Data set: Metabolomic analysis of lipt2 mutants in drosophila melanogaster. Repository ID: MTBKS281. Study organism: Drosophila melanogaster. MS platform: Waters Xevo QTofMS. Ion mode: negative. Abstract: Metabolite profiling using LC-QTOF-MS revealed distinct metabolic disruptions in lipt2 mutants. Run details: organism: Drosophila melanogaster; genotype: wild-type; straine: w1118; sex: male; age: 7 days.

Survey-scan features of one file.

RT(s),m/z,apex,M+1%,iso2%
858,272.187,4.1e1,-,-
859,267.098,1.8e2,-,-
859,299.233,4.1e1,-,-
859,134.894,4.5e1,-,-
860,129.091,5.2e1,-,-
861,241.146,4.2e1,-,-
866,209.084,6.1e1,-,-
867,208.099,1.5e2,-,-
867,202.097,4.3e1,-,-
868,318.906,1.4e2,-,-
868,316.904,9.4e1,-,-
868,200.098,6.0e1,-,-
868,70.947,9.4e1,-,-
869,72.944,7.6e1,-,-
870,217.046,1.5e2,8,35
871,253.145,2.2e2,-,-
871,289.119,9.3e1,-,-
872,349.190,6.9e1,-,-
873,177.091,9.2e1,-,-
873,141.091,1.6e3,-,-
873,187.133,1.5e3,12,-
873,223.109,8.4e1,-,-
873,349.183,5.2e1,-,-
874,143.107,1.2e3,11,-
875,300.184,9.2e1,28,-
875,280.191,5.5e1,-,-
876,272.187,5.0e1,-,-
877,130.946,9.2e1,-,-
878,329.232,1.1e2,27,-
878,365.206,6.0e1,-,-
878,331.149,9.6e1,-,-
879,293.174,4.1e2,-,-
879,329.152,2.1e2,-,-
879,309.173,8.2e1,-,-
880,503.061,4.5e1,-,-
880,501.067,1.3e2,-,-
880,228.160,4.0e1,-,-
881,193.085,1.5e2,-,-
881,511.097,4.1e1,-,-
882,326.195,2.7e2,-,-
882,239.129,8.6e1,-,-
882,211.133,1.2e2,-,-
883,213.148,4.0e2,-,-
883,565.078,1.1e2,21,-
884,449.151,2.3e2,17,-
884,181.069,4.1e1,12,-
885,365.211,5.0e1,-,-
885,277.144,1.5e2,-,-
887,328.210,3.4e3,-,-
887,157.122,2.0e2,-,-
887,657.431,1.5e2,43,-
887,330.222,1.4e2,-,-
887,428.136,1.4e2,-,-
887,371.242,1.3e2,-,-
887,297.215,5.9e1,-,-
887,565.315,5.6e1,-,-
887,364.188,4.7e1,-,-
887,282.212,6.0e1,-,-
887,215.162,5.7e1,-,-
888,314.196,8.4e1,-,-
889,473.215,4.1e2,-,-
889,249.148,1.8e2,-,-
889,459.197,1.5e2,40,-
889,243.196,1.1e2,-,-
889,286.199,9.1e1,-,-
889,449.171,7.7e1,42,45
890,354.226,6.8e2,-,-
890,311.223,5.9e1,33,-
890,420.290,5.3e1,-,-
891,256.192,1.1e2,-,-
891,313.239,5.2e1,-,-
892,421.155,3.8e2,-,-
892,445.198,1.6e2,-,-
892,448.167,4.2e1,-,-
893,269.211,5.4e2,-,-
894,265.145,6.9e2,-,-
894,172.145,6.0e1,-,-
894,365.072,4.1e1,-,-
895,356.243,7.9e2,23,-
895,171.138,5.1e2,-,-
896,220.083,3.9e2,12,11
896,323.222,1.3e2,-,-
896,315.254,1.2e2,-,-
896,351.232,9.8e1,-,-
896,359.196,4.6e1,-,-
896,593.271,7.0e1,-,-
897,382.260,3.4e2,21,-
897,309.175,3.3e2,-,-
897,518.252,1.1e2,-,-
897,417.224,1.0e2,-,-
898,569.271,6.4e2,-,-
898,311.168,2.1e2,-,-
899,197.153,4.0e2,15,-
899,295.229,1.9e2,21,-
899,494.250,1.6e2,-,-
899,437.107,4.3e1,-,-
899,421.226,7.7e2,28,11
899,408.275,5.1e2,32,-
899,353.200,2.4e2,-,-
899,233.153,9.4e1,-,-
899,185.152,7.7e1,-,-
900,595.290,4.2e2,33,-
900,335.211,1.1e2,-,-
900,299.236,6.4e1,-,-
901,293.180,3.0e2,19,-
901,325.185,2.0e2,-,-
901,521.270,5.8e1,-,-
901,507.272,5.0e1,-,-
901,441.256,4.9e1,-,-
901,283.257,1.3e2,-,-
902,221.155,9.0e1,-,-
902,392.295,5.7e1,-,-
903,397.307,1.3e3,26,-
903,383.291,8.3e2,34,-
903,373.263,8.1e2,22,23
903,376.268,6.2e1,-,-
903,537.463,4.9e2,35,-
903,410.291,1.6e2,-,-
903,483.325,1.2e2,34,-
903,403.138,9.5e1,-,-
903,495.304,8.3e1,-,-
903,674.401,7.5e1,-,-
904,199.169,9.5e3,15,-
904,522.285,2.7e2,31,-
904,339.201,2.6e2,-,-
904,483.330,1.5e2,27,-
904,439.111,9.9e1,-,-
904,245.176,6.6e1,-,-
904,286.941,5.3e1,-,-
904,212.976,4.3e1,-,-
905,675.399,8.3e1,-,-
905,438.122,4.5e1,-,-
906,425.259,4.1e1,-,-
907,225.185,2.5e3,16,-
907,205.159,6.9e2,15,-
907,213.187,2.2e2,-,-
907,217.049,1.4e2,-,-
907,297.246,7.0e1,-,-
907,219.044,5.1e1,-,-
907,321.215,4.8e1,-,-
908,132.869,7.8e1,-,-
908,450.262,5.7e2,24,-
908,284.265,4.2e1,-,-
909,552.333,1.7e2,-,-
909,538.315,1.3e2,31,-
909,212.980,4.6e1,-,-
909,528.288,4.4e1,-,-
910,505.372,2.0e2,-,-
910,307.226,9.1e1,-,-
910,378.280,4.5e1,-,-
911,239.203,2.6e2,-,-
911,535.389,6.4e1,-,-
912,476.279,4.4e2,31,-
912,578.349,1.2e2,-,-
912,658.365,4.7e1,-,-
913,227.201,1.3e4,7,-
913,277.217,2.4e3,22,-
913,456.414,1.5e2,-,-
913,506.386,8.7e1,-,-
913,230.870,6.7e1,-,-
913,187.095,4.7e1,-,-
913,735.455,4.6e1,-,-
913,171.103,1.1e2,-,-
914,735.419,5.2e1,-,-
914,713.541,5.1e1,-,-
914,703.387,4.1e1,-,-
915,507.443,1.0e3,34,-
915,585.495,2.1e2,-,-
915,482.339,1.5e2,-,-
915,699.573,1.0e2,-,-
915,337.215,9.4e1,-,-
915,200.097,6.6e1,-,-
915,128.035,5.2e1,-,-
915,253.217,1.8e4,19,-
915,100.934,1.2e3,-,-
915,561.454,9.8e2,36,-
915,353.236,2.3e2,-,-
915,131.945,1.7e2,-,-
915,289.196,1.3e2,-,-
915,633.347,1.2e2,-,-
915,639.503,1.1e2,-,-
915,219.046,6.8e1,-,-
915,72.945,6.2e1,-,-
915,153.869,6.1e1,-,-
915,751.375,4.7e1,-,-
916,308.234,1.1e3,-,-
916,241.218,9.0e2,17,-
916,631.352,2.0e2,-,-
916,217.049,1.9e2,-,-
916,339.221,4.7e1,-,-
916,754.560,4.6e1,-,-
917,587.468,2.3e2,-,-
917,533.459,2.2e2,-,-
917,339.213,4.6e1,-,-
917,128.950,7.3e1,-,-
917,796.590,6.2e1,-,-
917,387.276,5.7e1,-,-
917,727.323,5.7e1,-,-
917,284.271,5.6e1,-,-
917,681.510,5.2e1,-,-
917,677.396,4.8e1,-,-
918,279.233,1.6e4,24,-
918,559.473,1.0e3,35,-
918,478.295,4.1e2,21,-
918,315.213,2.8e2,-,-
918,611.506,2.4e2,-,-
918,675.395,2.3e2,-,-
918,632.353,1.1e2,-,-
918,725.594,9.3e1,-,-
918,317.209,9.2e1,-,-
918,739.563,6.8e1,-,-
918,607.483,5.4e1,-,-
918,634.345,5.0e1,-,-
919,267.233,7.9e2,23,-
919,508.347,9.3e1,-,-
919,220.084,4.7e1,-,-
920,377.278,1.2e2,-,-
920,700.413,8.7e1,-,-
920,269.244,4.4e1,-,-
920,284.267,6.1e1,-,-
920,493.363,4.1e1,-,-
921,535.474,1.0e2,37,-
921,403.270,8.1e1,-,-
922,439.261,7.9e1,-,-
922,715.568,6.7e1,47,-
922,659.512,6.1e1,-,-
922,535.380,5.5e1,-,-
922,417.247,4.3e1,-,-
922,637.503,4.2e1,-,-
922,168.992,4.1e1,-,-
922,256.240,3.3e3,-,-
922,511.474,1.5e3,38,9
922,301.240,3.4e2,-,-
922,587.510,2.6e2,39,17
922,217.047,1.7e2,-,-
922,701.595,1.6e2,-,-
922,702.595,1.2e2,30,-
922,508.352,1.2e2,51,-
922,795.598,8.5e1,58,-
922,61.990,7.1e1,-,-
922,102.934,6.2e1,-,-
922,305.251,5.3e1,-,-
922,955.723,4.5e1,-,-
923,255.233,1.9e4,-,-
923,130.944,1.2e3,-,-
923,481.332,6.6e2,33,44
923,673.395,3.9e2,53,61
923,367.246,3.0e2,-,-
923,495.306,1.8e2,-,-
923,369.244,1.2e2,23,-
923,381.261,9.5e1,-,-
923,98.944,9.3e1,-,-
923,497.306,7.9e1,-,-
923,754.570,4.6e1,-,-
923,660.422,4.5e1,-,-
923,383.261,4.1e1,-,-
924,339.234,9.4e2,24,-
924,537.490,7.6e2,35,8
924,317.228,2.1e2,-,-
924,101.934,1.6e2,-,-
924,202.096,5.8e1,-,-
924,132.944,5.6e1,-,-
924,753.554,5.4e1,-,-
924,677.395,4.7e1,-,-
924,281.247,1.2e4,23,-
924,563.504,1.1e3,40,12
924,153.870,5.8e1,-,-
924,561.487,4.6e1,-,-
926,613.524,3.5e2,42,-
926,727.610,2.1e2,60,24
926,741.586,9.2e1,68,-
926,200.097,9.0e1,-,-
926,797.598,5.7e1,-,-
926,927.785,5.1e1,-,-
927,269.248,7.0e2,-,-
927,465.306,1.3e2,-,-
927,700.424,9.5e1,-,-
927,505.372,2.8e2,39,17
927,491.360,1.9e2,45,-
927,308.247,7.9e1,-,-
928,535.384,6.6e1,-,-
929,377.273,1.7e2,27,-
929,295.264,1.4e2,-,-
929,819.636,4.2e1,-,-
930,391.288,4.2e2,23,-
930,405.302,1.4e2,33,-
930,449.276,7.0e1,-,-
930,519.352,5.7e1,-,-
930,697.433,5.6e1,-,-
930,759.495,5.0e1,-,-
931,403.266,3.5e2,-,-
931,389.291,3.2e2,26,-
931,375.276,1.1e2,-,-
931,463.289,9.4e1,-,-
931,439.244,8.7e1,-,-
932,687.538,1.2e2,55,-
932,700.430,1.0e2,-,-
932,729.624,5.7e1,58,-
932,365.249,5.3e1,-,-
932,132.900,4.0e1,-,-
933,615.540,2.5e2,39,-
933,539.502,4.9e1,-,-
934,134.895,5.8e2,-,-
934,136.892,2.0e2,14,-
934,217.045,7.5e1,-,-
934,983.756,4.5e1,-,-
934,567.536,9.1e2,41,7
934,329.270,2.1e2,20,-
934,631.349,1.1e2,47,52
934,769.368,1.0e2,57,40
934,676.395,9.2e1,-,-
934,135.895,7.9e1,-,-
934,744.597,5.3e1,-,-
935,283.264,1.1e4,21,-
935,319.240,1.0e2,-,-
935,629.555,7.8e1,41,-
936,200.860,8.1e1,-,-
936,309.282,2.2e2,22,-
936,743.594,1.2e2,-,-
938,309.279,1.9e2,25,-
938,700.421,9.8e1,53,28
938,230.868,6.7e1,-,-
938,805.487,2.5e2,-,-
938,855.505,7.4e1,45,-
939,806.481,1.2e2,-,-
941,699.477,5.9e1,-,-
941,519.364,5.1e1,-,-
943,831.498,2.2e2,-,-
943,832.491,1.0e2,-,-
944,466.329,5.1e1,-,-
945,403.266,7.0e2,27,-
945,674.395,1.2e2,-,-
945,439.242,8.8e1,-,-
945,676.397,5.8e1,-,-
945,535.362,5.7e1,-,-
946,459.326,1.3e3,35,-
946,519.348,7.8e2,39,10
946,497.303,2.1e2,-,-
946,715.561,1.1e2,46,-
946,744.591,9.6e1,-,-
946,697.442,8.4e1,58,-
946,200.095,8.1e1,-,-
946,631.349,7.4e1,-,-
946,699.462,6.1e1,-,-
946,202.093,5.7e1,-,-
946,491.358,4.9e1,-,-
946,756.489,4.8e1,-,-
946,705.542,4.6e1,-,-
946,681.508,4.5e1,-,-
946,591.277,4.4e1,-,-
946,577.418,4.2e1,-,-
946,753.543,4.1e1,-,-
946,204.090,4.1e1,-,-
947,505.333,6.5e2,35,-
947,919.651,1.9e2,77,-
947,307.228,1.8e2,-,-
947,406.306,4.9e1,-,-
948,857.516,4.5e2,57,-
948,633.354,4.6e1,-,-
948,417.320,5.8e2,-,-
948,393.277,1.1e2,-,-
950,782.498,1.1e2,-,-
950,807.499,1.9e2,48,13
950,217.049,4.6e1,-,-
951,284.271,8.1e1,-,-
951,141.019,4.5e1,-,-
952,311.295,3.5e2,24,-
952,769.492,1.2e2,-,-
953,459.325,3.7e3,36,-
953,495.303,1.0e3,39,42
953,833.514,9.9e2,42,-
953,522.325,1.1e2,-,-
953,771.635,7.6e1,49,-
953,719.491,7.2e1,-,-
953,819.631,6.8e1,-,-
953,705.552,4.7e1,-,-
954,549.359,1.1e2,40,-
954,683.424,8.5e1,46,-
954,661.441,5.8e1,-,-
954,797.599,4.5e1,-,-
954,591.282,4.3e1,61,-
955,505.335,7.2e2,35,9
955,919.658,5.9e2,67,27
955,461.340,2.5e2,-,-
955,200.096,1.5e2,15,68
955,660.429,1.3e2,-,-
955,662.434,9.0e1,30,-
955,805.631,6.2e1,45,-
955,956.641,6.1e1,-,-
955,744.603,5.9e1,-,-
955,519.349,5.0e2,35,10
955,72.945,5.6e1,-,-
955,716.564,4.7e1,-,-
955,777.586,4.3e1,-,-
955,739.572,4.2e1,-,-
955,796.599,4.2e1,-,-
957,89.024,4.2e2,-,-
957,405.302,2.4e2,-,-
957,758.496,2.2e2,64,21
957,403.266,1.3e2,-,-
